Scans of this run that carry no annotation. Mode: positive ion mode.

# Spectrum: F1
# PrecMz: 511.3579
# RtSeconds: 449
#m/e I
511.360 100
509.791 3
509.233 2
507.506 2
489.299 2
473.947 2
385.301 3
315.304 3
309.275 3
284.171 3
246.933 2
134.089 3
133.080 4
109.102 4

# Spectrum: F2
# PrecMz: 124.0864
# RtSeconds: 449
#m/e I
124.086 100
124.034 22
123.089 17

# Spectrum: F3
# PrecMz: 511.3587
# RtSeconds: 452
#m/e I
511.359 100
509.339 11
485.214 9
463.851 10
458.833 12
457.939 11
436.766 18
429.315 15
391.353 14
391.234 13
309.281 14
275.110 9
214.879 13
177.109 10

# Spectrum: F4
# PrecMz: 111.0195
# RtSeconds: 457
#m/e I
109.018 100
100.012 100

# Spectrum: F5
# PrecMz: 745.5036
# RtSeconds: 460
#m/e I
745.506 100
742.547 2
723.602 2
633.438 2
613.713 4
579.276 1
524.621 2
476.963 2
464.255 2
363.839 2
356.082 1
282.868 2
269.260 2
127.142 2

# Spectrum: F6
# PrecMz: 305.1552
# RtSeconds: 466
#m/e I
305.154 100
281.901 7
261.883 9
245.125 7
218.935 5
212.238 7
103.077 9

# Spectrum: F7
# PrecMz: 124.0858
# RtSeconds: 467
#m/e I
124.111 6
124.086 100
124.047 2
123.093 17

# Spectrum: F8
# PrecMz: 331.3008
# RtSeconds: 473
#m/e I
331.299 100
314.286 17
313.287 33
295.865 18
240.258 21
236.896 20
231.114 21
207.969 18
149.098 18
125.135 20
121.101 20
117.071 18
87.028 20
79.020 25

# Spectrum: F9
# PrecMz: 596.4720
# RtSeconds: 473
#m/e I
581.459 12
579.445 27
438.234 14
404.674 13
374.213 13
372.220 16
313.296 11
313.191 12
312.296 12
312.138 10
311.292 75
299.056 11
298.278 20
297.277 100

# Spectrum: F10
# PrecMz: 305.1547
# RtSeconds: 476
#m/e I
305.156 100
303.267 7
303.134 5
289.273 7
281.900 5
252.917 7
234.238 2
216.888 7
199.142 3
176.882 9
163.908 7

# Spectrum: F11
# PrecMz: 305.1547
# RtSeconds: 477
#m/e I
303.133 54
285.304 63
270.900 67
263.039 49
262.900 66
235.892 46
219.884 71
187.973 100
167.047 70

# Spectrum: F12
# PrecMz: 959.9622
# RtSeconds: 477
#m/e I
959.974 100
958.010 64
921.849 40
910.086 35
788.590 30
785.540 30
748.505 26
706.983 41
671.453 47
612.789 29
547.321 26
451.773 51
311.294 33
263.881 26

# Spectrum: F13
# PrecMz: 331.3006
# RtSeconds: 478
#m/e I
331.302 100
329.309 23
329.266 11
329.244 7
313.316 13
313.281 25
290.129 14
270.822 14
262.833 12
192.068 20
131.087 19
121.100 14
95.014 26

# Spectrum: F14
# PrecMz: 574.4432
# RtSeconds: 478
#m/e I
574.445 100
572.429 6
571.426 13
554.820 3
403.337 4
402.334 9
287.177 3
279.128 4
258.169 26
185.135 3
184.129 11
123.082 3
117.076 4
95.084 3

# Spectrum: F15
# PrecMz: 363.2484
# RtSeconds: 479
#m/e I
363.248 100
227.950 17
226.952 28
194.024 15
99.120 13
82.945 8

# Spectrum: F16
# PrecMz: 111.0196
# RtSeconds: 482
#m/e I
111.019 53
106.012 90
100.016 100
88.001 47

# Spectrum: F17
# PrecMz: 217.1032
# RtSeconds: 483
#m/e I
217.104 100
191.042 2
133.933 11
80.938 11

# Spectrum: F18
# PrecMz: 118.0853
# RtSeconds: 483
#m/e I
118.087 100
112.967 15

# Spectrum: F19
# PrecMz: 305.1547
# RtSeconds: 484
#m/e I
305.158 100
293.964 6
285.910 7
280.896 7
265.061 5
263.192 5
262.905 9
260.886 5
247.150 6
235.897 17
234.876 8
229.227 10
121.101 4
80.946 7

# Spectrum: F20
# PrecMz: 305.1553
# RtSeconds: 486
#m/e I
305.155 100
303.146 11
287.969 8
260.887 4
248.119 5
205.861 5

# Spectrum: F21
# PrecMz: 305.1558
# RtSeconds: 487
#m/e I
305.157 100
289.342 1
288.875 8
280.976 7
280.857 4
269.898 5
257.895 8
223.112 3
217.107 7
187.148 9
177.090 2
136.986 8
113.059 6
90.975 2

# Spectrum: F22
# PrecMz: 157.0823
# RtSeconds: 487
#m/e I
157.080 100
138.991 40

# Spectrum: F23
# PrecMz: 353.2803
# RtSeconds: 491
#m/e I
353.276 23
351.212 42
334.302 22
331.312 100
311.906 28
147.111 39

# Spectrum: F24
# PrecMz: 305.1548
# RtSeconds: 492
#m/e I
305.157 100
281.899 6
263.888 5
219.083 10

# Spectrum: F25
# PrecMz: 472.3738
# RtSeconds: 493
#m/e I
456.424 14
383.289 59
381.799 19
284.823 73
282.962 66
253.137 17
238.166 47
232.138 100
224.166 78
205.073 28
160.904 58
147.101 49
142.169 41
107.966 40

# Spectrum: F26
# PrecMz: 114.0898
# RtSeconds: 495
#m/e I
114.090 100
102.507 13

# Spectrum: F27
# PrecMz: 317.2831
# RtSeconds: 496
#m/e I
299.264 100
261.221 42
220.184 60
203.182 58
202.868 58
202.164 55
179.138 61
115.039 75

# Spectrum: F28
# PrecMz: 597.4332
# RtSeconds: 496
#m/e I
597.427 100
595.381 35
595.349 22
552.206 20
547.846 17
540.920 18
533.373 19
382.786 17
376.289 30
295.222 25
283.174 18
251.036 14
127.146 23
113.070 28

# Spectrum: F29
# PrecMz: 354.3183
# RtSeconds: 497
#m/e I
354.321 100
352.355 20
349.315 42
331.304 92
311.152 13
306.878 29
263.842 13
254.832 11
249.117 14
167.174 29
125.130 30
115.061 35

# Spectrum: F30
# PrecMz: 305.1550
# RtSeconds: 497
#m/e I
305.156 100
283.898 9
281.999 10
281.914 10

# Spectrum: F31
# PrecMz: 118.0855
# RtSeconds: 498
#m/e I
118.085 100
117.958 14

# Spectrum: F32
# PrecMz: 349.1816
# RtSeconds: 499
#m/e I
349.186 100
180.868 8

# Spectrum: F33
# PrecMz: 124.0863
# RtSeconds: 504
#m/e I
124.087 100
124.038 4
123.964 2
123.093 13

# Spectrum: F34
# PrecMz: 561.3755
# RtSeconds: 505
#m/e I
561.384 100
559.507 39
559.452 13
558.885 22
558.431 24
558.397 14
484.368 15
403.273 22
335.277 14
311.289 19
300.182 18
127.145 20
117.089 24
113.130 15

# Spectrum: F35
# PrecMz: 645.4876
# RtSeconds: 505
#m/e I
645.485 100
643.437 10
632.938 9
629.610 8
628.929 7
602.920 5
597.297 12
532.420 12
417.349 11
398.206 18
397.239 13
361.068 6
346.701 11
127.140 11

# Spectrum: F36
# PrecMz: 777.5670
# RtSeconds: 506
#m/e I
777.567 100
775.553 8
775.469 9
774.658 10
727.409 7
703.452 10
580.689 7
573.995 6
564.651 7
437.240 7
382.763 6
316.184 6
299.079 11
275.876 8

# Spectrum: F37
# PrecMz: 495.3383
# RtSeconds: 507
#m/e I
495.336 100
479.429 21
452.312 29
384.850 14
358.832 17
354.808 17
310.307 22
284.819 17
280.820 22
254.180 33
186.157 21
177.130 17
159.964 29
152.080 27

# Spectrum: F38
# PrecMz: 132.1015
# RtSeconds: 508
#m/e I
132.105 100
116.970 13
115.962 17
112.018 20
106.018 15
98.007 19
86.108 24

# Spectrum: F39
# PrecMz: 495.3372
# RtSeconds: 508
#m/e I
495.340 100
493.325 10
483.256 10
476.698 13
465.248 11
419.366 12
344.771 10
284.806 13
251.034 9
237.131 12
218.907 14
217.180 15
162.906 22
113.130 9

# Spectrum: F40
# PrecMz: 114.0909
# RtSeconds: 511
#m/e I
114.089 100
113.108 18
113.072 45

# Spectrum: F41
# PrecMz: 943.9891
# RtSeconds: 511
#m/e I
943.994 100
935.414 7
903.317 6
879.396 8
829.173 7
823.506 12
801.855 10
791.213 8
789.428 6
507.346 7
429.282 6
218.922 6
217.109 7
122.067 8

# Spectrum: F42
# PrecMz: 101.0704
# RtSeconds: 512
#m/e I
101.091 15
101.072 100

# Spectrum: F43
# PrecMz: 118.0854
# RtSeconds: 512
#m/e I
118.085 100
117.957 17

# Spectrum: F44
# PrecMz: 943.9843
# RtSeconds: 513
#m/e I
941.341 57
921.994 65
903.304 91
900.750 100
842.607 80
832.774 88
645.437 83
545.381 64
530.642 79
312.292 75
285.280 54
282.829 70
190.903 98
117.086 100

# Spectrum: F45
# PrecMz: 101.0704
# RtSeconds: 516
#m/e I
101.069 100
100.507 20

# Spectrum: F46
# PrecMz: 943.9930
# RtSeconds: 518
#m/e I
942.325 73
907.423 64
866.343 100
861.548 77
838.511 82
815.552 75
601.697 93
601.336 60
448.737 60
311.290 61
308.282 61
284.277 86
259.173 70
117.091 95

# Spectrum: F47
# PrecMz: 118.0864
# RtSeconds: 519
#m/e I
118.083 100
108.516 14
88.003 18

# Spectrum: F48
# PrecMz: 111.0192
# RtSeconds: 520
#m/e I
111.021 90
109.008 76
100.956 36
100.015 100

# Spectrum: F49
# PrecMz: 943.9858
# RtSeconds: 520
#m/e I
943.989 100
939.685 13
933.292 11
906.475 8
905.048 16
887.880 16
809.713 17
637.422 8
478.290 9
348.976 13
347.855 14
327.731 19
311.299 20
135.005 17

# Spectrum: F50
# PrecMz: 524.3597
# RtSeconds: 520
#m/e I
524.352 100
522.447 16
522.393 19
522.203 9
482.268 8
383.260 17
375.229 12
356.119 29
329.255 16
314.312 19
284.255 16
269.188 19
190.898 20
141.160 18

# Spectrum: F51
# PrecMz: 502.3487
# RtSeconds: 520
#m/e I
502.346 100
500.429 18
491.849 18
483.370 14
464.413 13
350.822 14
322.806 11
255.269 11
223.134 17
196.863 16
191.171 15
149.096 12
117.090 19
85.100 16

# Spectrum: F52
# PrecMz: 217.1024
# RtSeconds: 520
#m/e I
217.103 100
135.929 14

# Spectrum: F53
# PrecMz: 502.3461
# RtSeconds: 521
#m/e I
495.259 49
459.287 38
458.293 71
448.796 63
446.366 72
369.350 64
337.092 100
331.803 51
262.864 78
197.227 53
190.903 61
170.934 64
155.122 18
107.061 18

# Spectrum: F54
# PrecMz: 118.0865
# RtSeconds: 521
#m/e I
118.087 100
117.071 23

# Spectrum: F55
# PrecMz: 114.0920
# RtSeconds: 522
#m/e I
114.091 100
101.507 19

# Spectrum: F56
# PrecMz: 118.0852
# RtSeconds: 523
#m/e I
118.146 3
118.107 18
118.086 100

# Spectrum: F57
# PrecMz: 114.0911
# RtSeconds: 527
#m/e I
114.091 100
114.053 22
113.110 15
113.067 20

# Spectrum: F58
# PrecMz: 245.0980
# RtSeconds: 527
#m/e I
245.096 100
229.148 5
187.074 15
176.064 17
161.096 24
124.090 28
91.002 29

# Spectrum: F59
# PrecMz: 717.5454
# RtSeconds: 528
#m/e I
717.550 100
714.776 5
714.492 4
698.467 4
371.250 4
354.043 5
305.788 6
292.213 4
264.163 5
229.096 5
203.096 4
190.904 4
175.143 6
137.109 6

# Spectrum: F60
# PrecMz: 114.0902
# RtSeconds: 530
#m/e I
114.093 100
113.070 11

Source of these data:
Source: Homo sapiens
Acquired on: maXis
Material: facial skin swab
Extract: ethanol-water 1:1
Method: C18 reverse phase, ESI positive, maXis
Clinical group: healthy
Title: Shiseido skin samples
Tags: skin, beauty products
